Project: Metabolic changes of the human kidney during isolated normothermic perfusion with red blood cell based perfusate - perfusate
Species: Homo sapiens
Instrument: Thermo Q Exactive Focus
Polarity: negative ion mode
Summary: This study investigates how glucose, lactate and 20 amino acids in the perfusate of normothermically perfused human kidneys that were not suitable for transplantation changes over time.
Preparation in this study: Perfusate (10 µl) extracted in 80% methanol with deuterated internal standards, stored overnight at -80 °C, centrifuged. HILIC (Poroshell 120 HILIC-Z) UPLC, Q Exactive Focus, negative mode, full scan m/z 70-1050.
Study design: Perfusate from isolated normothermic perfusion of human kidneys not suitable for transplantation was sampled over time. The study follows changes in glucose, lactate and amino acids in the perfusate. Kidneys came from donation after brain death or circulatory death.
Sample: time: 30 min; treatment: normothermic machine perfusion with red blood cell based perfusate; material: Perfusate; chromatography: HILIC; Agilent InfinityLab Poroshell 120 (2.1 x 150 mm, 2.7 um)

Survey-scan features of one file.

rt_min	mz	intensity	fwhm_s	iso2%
0.31	161.913	1.3e7	2	-
0.31	115.921	5.1e6	2	-
0.31	121.029	1.6e6	1	-
0.31	185.060	1.4e6	1	-
0.31	162.913	1.4e6	2	-
0.31	213.055	1.4e6	1	17
0.31	305.081	1.0e6	1	10
0.31	151.040	6.2e5	1	-
0.31	229.050	5.7e5	1	-
0.31	159.919	5.7e5	2	-
0.31	165.935	4.2e5	1	-
0.31	163.912	3.4e5	1	-
0.32	116.928	1.0e8	2	-
0.32	248.973	4.9e7	2	-
0.32	216.853	3.9e7	2	-
0.32	316.778	1.3e7	3	9
0.32	134.894	1.3e7	8	-
0.32	117.928	1.2e7	2	1
0.32	217.853	9.0e6	2	2
0.32	107.923	6.2e6	2	-
0.32	114.934	4.8e6	2	-
0.32	416.704	4.8e6	2	18
0.32	214.859	4.0e6	2	-
0.32	118.927	3.1e6	2	-
0.32	158.939	2.9e6	5	-
0.32	218.852	2.2e6	2	-
0.32	399.701	2.2e6	2	-
0.32	314.784	1.9e6	3	-
0.32	215.846	1.5e6	2	-
0.32	108.423	1.3e6	2	-
0.32	400.701	1.1e6	2	7
0.32	516.629	1.1e6	2	-
0.32	414.709	9.5e5	2	-
0.32	235.820	8.9e5	4	-
0.32	99.926	7.3e5	2	-
0.32	499.626	7.0e5	2	-
0.32	517.629	6.4e5	2	12
0.32	132.900	6.3e5	8	-
0.32	149.108	6.0e5	17	-
0.32	106.926	5.8e5	2	-
0.32	199.850	5.5e5	2	-
0.32	159.939	5.4e5	8	-
0.32	397.706	4.9e5	2	-
0.32	404.014	4.7e5	7	-
0.32	185.924	4.5e5	2	-
0.32	162.893	4.1e5	3	-
0.32	215.859	4.0e5	2	-
0.32	500.626	3.8e5	2	13
0.32	160.892	3.4e5	3	-
0.32	214.135	3.3e5	72	-
0.33	212.075	7.2e6	74	-
0.33	234.820	4.0e6	4	-
0.33	236.817	1.4e6	4	-
0.33	232.825	3.9e5	4	-
0.34	136.891	3.4e6	8	-
0.34	135.894	1.3e6	8	-
0.34	147.093	1.1e6	72	-
0.34	137.892	3.2e5	7	-
0.34	160.935	1.2e6	11	-
0.34	182.093	9.5e5	70	-
0.36	295.831	4.8e5	9	-
0.38	294.831	1.9e6	9	-
0.40	213.078	6.9e5	74	-
0.44	166.054	4.6e5	13	-
0.49	94.980	1.6e6	75	-
0.52	82.030	2.2e6	73	-
0.63	194.906	2.6e6	66	-
0.75	195.906	4.2e5	66	-
0.83	133.077	4.1e5	71	-
1.04	239.067	1.0e6	3	1
1.08	259.028	3.2e5	3	-
1.10	230.997	2.5e6	4	4
1.11	273.080	6.5e6	4	4
1.11	265.148	4.3e5	4	5
1.13	339.199	8.0e5	4	3
1.15	325.184	1.7e6	4	4
1.15	311.168	1.7e6	4	4
1.15	187.007	9.7e5	3	4
1.15	223.097	3.4e5	4	-
1.17	297.153	4.7e5	4	5
1.20	289.075	1.4e6	4	3
1.27	117.004	5.0e5	71	-
1.28	205.160	3.4e5	17	-
1.31	246.007	4.4e5	3	-
1.32	241.101	8.3e6	4	4
1.32	207.102	7.7e6	3	-
1.32	396.348	9.7e5	13	3
1.32	163.113	8.8e5	3	-
1.32	112.985	4.4e5	88	-
1.32	205.087	2.5e6	3	-
1.32	161.097	3.4e5	3	-
1.33	285.207	4.4e5	5	-
1.36	115.007	1.4e6	71	-
1.36	276.000	1.4e6	3	8
1.36	225.124	1.1e6	4	-
1.37	224.062	1.1e6	8	-
1.37	239.129	3.7e5	3	-
1.40	193.087	4.4e5	8	-
1.41	225.062	1.7e6	7	-
1.43	329.248	4.1e5	6	-
1.43	303.232	5.8e6	5	2
1.43	171.139	4.8e6	8	-
1.43	327.232	2.3e6	6	-
1.43	163.087	7.7e5	72	-
1.43	144.045	3.7e5	15	-
1.44	305.248	1.2e6	5	-
1.44	241.039	5.9e5	6	-
1.44	343.265	3.9e5	4	-
1.45	230.997	1.3e6	15	-
1.46	307.264	6.2e5	6	-
1.47	281.248	8.9e7	4	-
1.47	313.078	5.0e6	7	-
1.47	207.102	4.2e6	6	-
1.47	223.028	3.5e6	6	-
1.47	273.080	2.7e6	13	-
1.47	299.026	1.7e6	4	-
1.47	276.000	1.2e6	4	8
1.47	257.096	1.1e6	5	-
1.47	297.047	1.1e6	6	-
1.47	314.077	9.7e5	6	-
1.47	377.236	9.5e5	4	-
1.47	373.045	8.5e5	6	-
1.47	289.075	8.4e5	10	-
1.47	309.279	7.8e5	5	-
1.47	109.041	5.6e5	72	-
1.47	138.013	5.5e5	74	-
1.47	371.066	5.2e5	6	-
1.47	343.284	4.8e5	4	47
1.47	246.008	4.6e5	5	-
1.47	379.252	4.6e5	4	-
1.47	447.064	4.4e5	5	25
1.47	163.113	4.4e5	7	-
1.47	563.504	3.9e5	3	-
1.47	225.025	3.7e5	6	-
1.47	311.295	3.6e5	5	-
1.47	123.056	3.2e5	74	-
1.47	283.264	4.7e7	4	2
1.47	279.233	4.0e7	4	-
1.47	239.060	1.1e7	8	10
1.47	230.013	1.8e6	7	5
1.47	205.087	1.6e6	5	-
1.47	240.058	1.2e6	14	7
1.47	267.233	8.7e5	3	-
1.47	166.040	7.3e5	8	-
1.47	341.269	7.3e5	4	-
1.47	187.007	7.2e5	11	-
1.47	301.217	7.1e5	4	-
1.47	315.074	6.8e5	6	-
1.47	149.009	5.5e5	8	-
1.47	537.488	5.0e5	3	-
1.47	224.027	4.5e5	6	-
1.47	318.228	3.9e5	4	-
1.47	375.220	3.5e5	3	-
1.48	269.248	1.6e6	3	-
1.48	260.023	1.6e6	3	4
1.48	351.220	1.1e6	3	-
1.48	255.233	1.3e8	3	1
1.48	253.217	1.5e7	3	-
1.48	165.041	8.2e6	8	6
1.48	277.217	4.4e6	3	-
1.48	151.040	5.3e5	14	-
1.49	315.254	1.9e6	3	27
1.49	241.217	1.7e6	3	-
1.49	149.072	7.7e5	72	-
1.49	511.473	6.1e5	2	-
1.49	243.899	4.6e5	2	-
1.49	349.074	4.0e5	3	-
1.49	327.253	4.0e5	6	-
1.49	254.371	1.0e8	2	1
1.49	253.365	2.4e7	2	-
1.49	227.201	1.1e7	2	1
1.49	277.144	4.5e6	2	-
1.49	314.392	3.4e6	2	13
1.49	252.359	3.2e6	2	-
1.49	225.186	1.2e6	2	-
1.49	225.007	9.6e5	5	-
1.49	510.611	8.8e5	1	-
1.49	313.385	7.9e5	2	-
1.49	350.358	6.4e5	2	-
1.49	509.749	5.3e5	2	-
1.49	185.154	4.3e5	3	-
1.49	301.238	4.2e5	4	-
1.49	536.626	3.6e5	2	-
1.49	251.352	3.5e5	2	-
1.49	337.236	3.3e5	3	-
1.50	199.170	3.0e6	2	-
1.50	293.175	2.9e6	2	-
1.50	223.097	1.8e6	3	-
1.50	297.243	1.1e6	2	-
1.50	271.228	6.2e5	2	-
1.50	516.156	5.7e5	2	-
1.50	300.376	5.4e5	2	-
1.50	172.142	5.1e5	8	-
1.50	299.259	4.3e5	2	-
1.50	151.051	4.1e5	11	-
1.50	595.493	3.9e5	2	-
1.50	269.212	3.6e5	2	-
1.50	171.102	3.4e5	3	-
1.50	593.478	3.3e5	2	-
1.50	157.123	5.6e6	4	-
